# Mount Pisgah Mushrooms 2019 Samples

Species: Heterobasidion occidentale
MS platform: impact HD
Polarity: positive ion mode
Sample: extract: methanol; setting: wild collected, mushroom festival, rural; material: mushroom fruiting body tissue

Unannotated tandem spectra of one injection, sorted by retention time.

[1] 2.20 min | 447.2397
strong (>30%): 86.0677 112.0138 312.1426
medium (5-30%): 88.0104 102.0281 130.0269 155.0992 197.1100 199.0535 217.1083 225.1098 231.1558 232.1576 300.1436 313.1475 357.1145
weak (<5%): 100.0133 138.0668 153.0428 201.1040 294.1378 330.1558

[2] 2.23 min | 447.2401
strong (>30%): 86.0682 88.0113 312.1440
medium (5-30%): 86.0305 87.0716 112.0136 130.0263 155.0988 173.1096 187.0541 189.0719 197.1133 199.0536 225.1076 231.1530 300.1439 313.1479
weak (<5%): 102.0265 201.1097 247.0438 271.0720 294.1302

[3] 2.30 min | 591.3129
strong (>30%): 307.1401
medium (5-30%): 289.1279 293.1242 305.1226 308.1440 321.1206 323.1349
weak (<5%): 291.0721 291.1075 305.0902 309.0832 309.1472 325.1511

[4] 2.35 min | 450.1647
strong (>30%): 184.0706 221.0649 347.0969 406.1728
medium (5-30%): 118.0408 120.0558 127.0078 164.0476 169.0315 185.0761 191.0471 198.9866 203.0535 206.0402 222.0676 239.0212 348.1001 349.0972 407.1733
weak (<5%): 91.0273 186.0846 313.1054

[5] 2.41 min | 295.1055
strong (>30%): 142.0535 145.0789 155.0638 157.0798 173.0759 183.0614 185.0759 201.0708 203.0882 213.0747 229.0706 231.0863 295.1050
medium (5-30%): 105.0420 129.0464 143.0632 159.0593 159.0958 171.0614 175.0925 184.0691 259.0836

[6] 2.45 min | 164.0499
strong (>30%): 91.0258 118.0398
medium (5-30%): 77.0087 79.0251 81.0030 84.9293 103.0278 105.0191 105.0426 117.0343
weak (<5%): 120.0549

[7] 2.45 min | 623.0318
strong (>30%): 477.9855 540.0046 623.0314
medium (5-30%): 331.9442 351.9510 393.9648 413.9697 415.9658 455.9832 475.9894 541.0087 558.0143
weak (<5%): 289.9308 353.9493 457.9778

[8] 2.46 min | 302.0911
strong (>30%): 91.0263 118.0400 120.0559
medium (5-30%): 103.0275 164.0497 216.1230 260.1505
weak (<5%): 119.0433

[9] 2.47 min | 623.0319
strong (>30%): 477.9849 540.0038 623.0323
medium (5-30%): 289.9327 331.9438 351.9509 393.9631 413.9724 415.9666 455.9827 457.9804 475.9913 541.0063 558.0150
weak (<5%): 269.9241 290.9154 311.9381 559.0184

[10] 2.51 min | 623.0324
strong (>30%): 477.9857 540.0035 623.0314
medium (5-30%): 289.9301 305.1264 331.9435 351.9506 393.9640 413.9724 415.9672 455.9818 475.9901 541.0065 558.0161
weak (<5%): 269.9241 373.9583 457.9796

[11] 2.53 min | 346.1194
strong (>30%): 91.0264 118.0398 120.0558
medium (5-30%): 103.0279 119.0438 164.0500

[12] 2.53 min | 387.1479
strong (>30%): 118.0396 120.0558 136.0523 164.0497
medium (5-30%): 91.0258 103.0272 119.0433 137.0524 165.0334 178.0659 179.0707 182.0614
weak (<5%): 95.0578 121.0581 236.0909

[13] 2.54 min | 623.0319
strong (>30%): 477.9854 540.0037 623.0318
medium (5-30%): 289.9313 331.9435 351.9508 393.9636 413.9703 415.9673 455.9805 457.9804 475.9904 541.0062 558.0153
weak (<5%): 125.9675 287.9364 333.9387

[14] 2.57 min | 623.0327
strong (>30%): 477.9857 540.0035 623.0323
medium (5-30%): 289.9316 331.9438 351.9499 373.1324 393.9634 413.9728 415.9661 455.9837 475.9882 541.0039 558.0162
weak (<5%): 457.9794

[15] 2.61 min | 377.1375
strong (>30%): 243.0725
medium (5-30%): 172.0670 198.0477 200.0633 216.0596 244.0756 359.1251 377.1378
weak (<5%): 173.0707 180.0085

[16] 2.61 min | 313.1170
strong (>30%): 157.0798 201.0733 247.0815
medium (5-30%): 142.0543 143.0617 145.0786 159.0951 173.0761 175.0918 185.0776 187.0933 202.0768 203.0892 219.0852 231.0868 233.1010 248.0847
weak (<5%): 158.0828 169.0803 213.0742 229.0727 249.0942

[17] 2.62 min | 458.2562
strong (>30%): 210.0703
medium (5-30%): 86.0665 113.0446 154.0758 169.0397 200.0844 211.0733 323.1630 324.1648 456.1908
weak (<5%): 139.0250 167.0977 244.0271 247.0796 309.0933 399.2164

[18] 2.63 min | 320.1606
strong (>30%): 136.0384
medium (5-30%): 137.0412 302.1498 320.1614
weak (<5%): 258.1222 276.1339

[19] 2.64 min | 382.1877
strong (>30%): 170.0219 265.1019 382.1881
medium (5-30%): 86.0676 152.0097 235.0920 247.0891 283.1145
weak (<5%): 122.0488 140.0460 143.0619 171.0277 193.0733 225.1076 266.1065 284.1150 364.1769

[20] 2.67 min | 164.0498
strong (>30%): 91.0260 118.0399
medium (5-30%): 92.0286 103.0279 117.0315 120.0560

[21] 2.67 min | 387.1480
strong (>30%): 258.0983
medium (5-30%): 130.0261 259.1017 370.1187 387.1488

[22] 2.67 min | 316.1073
strong (>30%): 91.0265 118.0401 120.0561
medium (5-30%): 103.0273 119.0429 164.0498
weak (<5%): 121.0599 136.0382

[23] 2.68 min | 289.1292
strong (>30%): 91.0261 92.0292 118.0397 119.0433 120.0561
medium (5-30%): 103.0273 104.0307 121.0592 145.0792 165.0530 171.0602 173.0760 289.1285
weak (<5%): 77.0087 109.0744 117.0327 157.0796 159.0568 159.0943 164.0480 215.0550 260.1475

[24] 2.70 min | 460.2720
strong (>30%): 86.0679 101.0441 198.0693
medium (5-30%): 125.0463 129.0421 139.0269 153.0437 170.0726 188.0841 199.0718 245.1710 252.1196 311.1601 312.1619
weak (<5%): 171.0571 173.1096 201.1056 280.1181

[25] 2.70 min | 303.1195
strong (>30%): 201.0374 258.0993
medium (5-30%): 86.0313 119.0592 131.0602 143.0616 147.0931 157.0768 159.0624 159.0943 161.0755 173.0397 175.0914 203.0882 205.1043 212.0898 240.0888 241.0955 256.1194 259.1025 263.1140 284.1149

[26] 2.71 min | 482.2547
strong (>30%): 482.2540
medium (5-30%): 267.1562 277.1274 421.1985 451.2119 452.2391 464.2408
weak (<5%): 123.0275 207.0198 227.1093 241.0890 247.1184 256.0756 265.1279 268.1609 283.1390 393.2043 409.2006 423.2196 424.2176 433.2022 453.2476

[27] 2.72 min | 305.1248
strong (>30%): 289.0935 303.1099 305.1248
medium (5-30%): 105.0430 121.0777 128.0367 142.0710 143.0618 144.0732 147.0581 157.0792 159.0603 173.0414 185.0784 201.0012 201.0375 213.0743 215.0529 263.1110 272.1151 290.9958 302.1268

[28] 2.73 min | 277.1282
strong (>30%): 263.0044
medium (5-30%): 81.0399 131.0621 142.0548 154.0561 156.0710 157.0806 159.0977 169.0810 185.0765 187.0916 203.9869 207.0106 219.0121 247.9812 275.1343
weak (<5%): 119.0611 129.0434 143.0610 145.0059 145.0789 231.0915

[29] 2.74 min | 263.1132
strong (>30%): 203.9875 219.0121 247.9800
medium (5-30%): 117.0445 119.9957 131.0617 135.0199 142.0547 143.0627 145.0780 147.9937 156.0704 157.0785 159.0944 163.0188 163.9895 171.0969 174.9843 201.1092 204.9910 207.0112 216.9952

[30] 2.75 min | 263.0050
strong (>30%): 203.9879 219.0118 263.0052
medium (5-30%): 105.0433 119.9957 128.0382 131.0613 133.0042 135.0206 142.0544 143.0625 145.0779 147.9937 155.0650 156.0707 159.0961 163.0171 171.0962 179.0137 204.9922 207.0104 247.9797

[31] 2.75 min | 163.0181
strong (>30%): 77.0083 95.0214 105.0177 107.0229 135.0213 163.0186
medium (5-30%): 79.0257 91.0277 106.0182 119.0643 120.0565 136.0272 145.9978
weak (<5%): 96.0229 122.9947

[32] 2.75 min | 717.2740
strong (>30%): 375.1473 537.2056
medium (5-30%): 312.1124 330.1249 357.1361 376.1509 417.1595 418.1629 519.1947 538.2090 579.2174 699.2620
weak (<5%): 216.0855 256.0470 319.0822 377.1536 435.1707 501.1834 520.1977 555.2170 681.2521 700.2672

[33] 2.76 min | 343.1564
strong (>30%): 120.0563 258.0986
medium (5-30%): 86.0317 103.0267 151.0169 219.0142 259.1019 343.1566
weak (<5%): 118.0397 146.0383 159.0964 165.0503 229.0696 263.0035

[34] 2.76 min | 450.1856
strong (>30%): 99.0278 130.0266 145.0385 153.0451 177.0125
medium (5-30%): 84.0140 91.9881 127.0257 163.0227 177.9968 181.0419 195.0251 199.0533 211.0542 225.0956 231.0277 256.0798 274.0907 277.1278 278.1335 288.0564 306.0649

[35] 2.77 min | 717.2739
strong (>30%): 375.1474 537.2058
medium (5-30%): 216.0851 256.0467 312.1123 319.0819 330.1257 357.1357 376.1509 417.1594 418.1622 519.1947 538.2086 579.2167 699.2621
weak (<5%): 307.0816 329.1398 377.1521 399.1488 435.1693 501.1836 681.2517

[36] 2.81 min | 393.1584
strong (>30%): 162.0340 174.0354 212.0535 216.0852 256.0465 273.0740 319.0813 375.1460
medium (5-30%): 160.0185 200.0511 210.0376 218.0514 227.0652 228.0493 230.1022 243.0590 255.0619 284.1153 311.1277 312.1121 329.1391 376.1497

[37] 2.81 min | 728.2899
strong (>30%): 375.1474
medium (5-30%): 126.0307 138.0318 168.0451 186.0574 204.0692 336.1187 376.1504 578.2325
weak (<5%): 144.0427 216.0853 307.0806 312.1136 319.0822 330.1247 357.1365 377.1528 393.1588 579.2374 710.2793

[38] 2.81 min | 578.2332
strong (>30%): 155.9896 285.0083 293.1236 375.1470
medium (5-30%): 126.0298 138.0327 168.0445 204.0683 216.0859 291.1086 291.1423 293.1595 295.1398 295.1758 297.1159 307.0830 307.1385 309.1530 311.1742 319.0822 376.1497 578.2289

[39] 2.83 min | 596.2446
strong (>30%): 375.1470
medium (5-30%): 126.0305 138.0317 144.0429 168.0452 186.0571 204.0687 216.0849 256.0457 306.0739 307.0797 319.0821 330.1243 376.1504 578.2342
weak (<5%): 218.1011 312.1133 329.1386 357.1342 377.1520

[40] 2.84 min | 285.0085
strong (>30%): 92.0214 108.0182 155.9899
medium (5-30%): 129.9924 156.9933
weak (<5%): 65.0074 93.0245 105.0436 109.0209 110.0340 145.0778

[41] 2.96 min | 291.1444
strong (>30%): 257.1277 272.1515 289.1291 291.1449
medium (5-30%): 91.0261 136.0371 157.0804 171.0595 172.0587 198.0741 213.0968 216.0844 217.0930 227.1128 228.1217 242.1026 243.1113 258.1311 273.1531
weak (<5%): 142.0541 171.0953 275.0789

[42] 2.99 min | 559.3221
strong (>30%): 277.1285 289.1290 291.1444
medium (5-30%): 275.1122 275.1476 278.1321 290.1327 291.1094 292.1482 293.1227 293.1592 295.1758 305.1242 309.1548
weak (<5%): 273.1333 279.1419

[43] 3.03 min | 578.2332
strong (>30%): 126.0306 138.0317 216.0854 330.1229 375.1469
medium (5-30%): 144.0429 162.0341 168.0452 186.0566 204.0688 218.1008 230.1017 284.1150 306.0727 307.0808 307.1395 311.1718 313.1435 319.0818 331.1268 357.1368 376.1495

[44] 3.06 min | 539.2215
strong (>30%): 359.1525 401.1634
medium (5-30%): 200.0891 214.1052 216.0848 242.1021 261.1325 273.1323 275.1487 277.1274 287.1127 289.1287 291.1439 296.1172 313.1442 314.1297 330.1218 338.1284 360.1545 375.1473 402.1655 521.2097

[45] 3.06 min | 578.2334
strong (>30%): 138.0314 291.1449 293.1244 293.1571 307.1404 309.1558 375.1468
medium (5-30%): 126.0310 168.0454 204.0688 216.0872 279.1436 287.1111 289.1293 294.1302 295.1046 295.1364 305.1247 308.1445 309.1201 311.1711 330.1229

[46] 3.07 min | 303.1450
strong (>30%): 91.0255 105.0423 107.0585 119.0597 121.0754 131.0624 139.0509 143.0634 145.0765 147.0954 155.0860 156.0712 159.0957 169.0818 173.0395 185.1170 201.0379 231.1207 285.0947 287.1141 301.0917 303.1419

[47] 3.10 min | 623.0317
strong (>30%): 477.9852 540.0036 623.0320
medium (5-30%): 289.9307 305.1247 307.1393 331.9433 337.1533 343.1785 351.9509 353.9480 393.9639 413.9724 415.9654 455.9833 457.9810 475.9897 541.0058 558.0159
weak (<5%): 351.1673 373.9556

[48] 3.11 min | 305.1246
strong (>30%): 152.0489 166.0292 184.0419 245.1264 246.1331 288.1467 305.1246
medium (5-30%): 105.0438 140.0481 143.0626 153.0543 157.0800 169.0821 185.0457 185.0777 189.1081 200.0907 247.1367 259.1165 270.1371 289.1323 303.1077

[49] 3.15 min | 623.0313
strong (>30%): 477.9854 540.0040 623.0321
medium (5-30%): 289.9315 290.9151 321.1568 322.1603 331.9435 337.1513 351.9502 393.9632 413.9667 415.9666 455.9821 457.9804 475.9876 541.0084 558.0145
weak (<5%): 307.1398

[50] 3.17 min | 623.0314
strong (>30%): 477.9848 540.0042 623.0334
medium (5-30%): 328.1420 331.9447 351.9509 353.1181 357.1600 359.1006 393.9643 413.9692 415.9667 455.9846 457.9781 475.9886 541.0068 558.0145
weak (<5%): 233.1371 289.9302 329.1443 355.1447 371.1299

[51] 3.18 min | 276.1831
strong (>30%): 276.1832
medium (5-30%): 105.0434 107.0593 119.0604 133.0776 145.0779 159.0957 161.1116 232.1544
weak (<5%): 93.0414 109.0747 121.0767 131.0611 135.0943 147.0952 157.0808 189.1446 190.0686 201.1464 233.1563 258.1691 274.1666

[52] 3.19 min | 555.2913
strong (>30%): 289.1291
medium (5-30%): 290.1326 291.1422 307.1408
weak (<5%): 287.1132 308.1439

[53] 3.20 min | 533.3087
strong (>30%): 231.1222 267.1457
medium (5-30%): 135.0938 145.0787 157.0798 159.0954 173.1129 175.1285 185.1134 187.1291 189.0723 195.0983 203.1254 213.1107 219.1217 232.1260 249.1342 265.1279 268.1490
weak (<5%): 127.0149 131.0617 250.1367

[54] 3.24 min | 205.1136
strong (>30%): 135.0203
medium (5-30%): 77.0086 79.0243 91.0269 105.0185 105.0433 107.0233 119.0225 119.0613 128.0382 129.0436 131.0622 132.0339 133.0769 141.0456 142.0555 143.0627 145.0423 146.0495 159.0956 161.0751 189.0724

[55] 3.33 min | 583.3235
strong (>30%): 303.1453 317.1249
medium (5-30%): 285.0976 287.1124 304.1483 318.1270
weak (<5%): 286.1028 289.1285 319.1367

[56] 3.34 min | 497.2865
strong (>30%): 187.1291 239.1633 261.1323 303.1445 374.2333 495.2695 497.2833
medium (5-30%): 121.0765 145.0782 147.0950 157.0791 159.0944 173.1127 175.1296 183.0984 205.1432 231.1237 249.0965 249.1356 263.1480 315.1807 373.2267

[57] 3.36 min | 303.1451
strong (>30%): 303.1452
medium (5-30%): 105.0425 109.0742 119.0597 129.0464 131.0612 133.0791 157.0794 173.0743 199.0957 203.0872 217.0676 242.1743 243.1775 256.1564 263.0791 274.1678
weak (<5%): 156.0691 159.0947 183.0959 201.1098 257.1680

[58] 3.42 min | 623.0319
strong (>30%): 477.9858 540.0037 623.0313
medium (5-30%): 289.9319 331.9451 351.9526 393.9635 413.9697 415.9656 455.9832 457.9788 475.9901 541.0043 558.0150
weak (<5%): 290.9164 353.9463 395.9580

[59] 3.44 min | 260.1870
strong (>30%): 260.1871
medium (5-30%): 123.0919 124.0512 129.0457 143.0619 156.0710 171.0972 199.0943 216.1589 245.1021
weak (<5%): 105.0425 120.0557 128.0391 131.0613 138.0679 141.0477 142.0541 157.0421 164.0870 174.0710 215.0903 227.0905

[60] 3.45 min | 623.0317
strong (>30%): 477.9860 540.0042 623.0317
medium (5-30%): 331.9428 351.9508 393.9643 413.9680 415.9665 455.9825 475.9898 541.0071 558.0144
weak (<5%): 269.9237 289.9311 457.9789 559.0217

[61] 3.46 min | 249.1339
strong (>30%): 91.0261 105.0436 119.0609 128.0377 129.0458 131.0617 133.0775 142.0545 143.0621 145.0784 147.0586 155.0636 156.0712 157.0800 159.0591 159.0956 161.1118 170.0883 173.1123 185.1138 187.1280 203.1251

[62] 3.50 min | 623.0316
strong (>30%): 477.9846 540.0030 623.0306
medium (5-30%): 331.9438 351.9496 393.9645 413.9720 415.9680 455.9812 475.9884 541.0049 558.0146
weak (<5%): 269.9245 289.9317 291.9250 457.9810

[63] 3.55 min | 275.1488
strong (>30%): 275.1484
medium (5-30%): 105.0441 119.0611 131.0626 138.0668 147.0674 157.0795 161.0380 166.0569 171.0951 173.0389 185.0419 201.0356 203.0519 209.0791 213.0735 217.1061 219.0674 227.0905 237.0761 245.1028 273.1301
